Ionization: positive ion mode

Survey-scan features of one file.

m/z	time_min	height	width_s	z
165.986	13.18	4.5e1	3	-
140.996	13.19	4.7e1	6	-
101.077	13.20	3.1e1	5	-
125.969	13.20	2.2e1	4	-
110.529	13.21	7.1e0	4	-
119.019	13.22	1.0e1	4	-
111.523	13.23	8.0e1	30	-
100.013	13.23	1.9e1	16	-
531.376	13.23	9.5e0	7	-
112.517	13.24	3.8e1	5	-
100.009	13.24	1.4e1	6	-
163.990	13.24	8.1e0	6	-
108.017	13.25	1.4e1	7	-
463.296	13.25	9.7e0	7	-
103.954	13.25	4.1e0	5	-
125.969	13.28	1.4e1	5	-
100.510	13.29	7.2e1	49	-
108.525	13.29	9.1e0	8	-
139.988	13.30	5.7e1	13	-
115.964	13.30	1.9e1	6	-
606.599	13.30	9.1e0	6	-
158.967	13.31	7.2e1	5	-
149.984	13.32	1.2e1	5	-
142.994	13.33	2.6e1	6	-
195.991	13.34	3.4e1	4	-
113.017	13.34	6.0e1	12	-
112.519	13.35	4.7e1	8	-
140.954	13.35	3.3e1	9	-
282.914	13.37	1.7e1	6	-
574.527	13.37	1.1e1	3	-
125.971	13.39	2.5e1	4	-
154.974	13.39	7.9e1	5	-
550.486	13.39	8.1e0	3	-
111.718	13.39	5.4e0	5	-
114.017	13.40	1.7e1	4	-
126.976	13.40	1.3e1	8	-
110.518	13.42	6.1e0	6	-
125.960	13.43	1.8e1	10	-
578.538	13.43	8.1e0	5	-
443.318	13.44	1.6e1	4	-
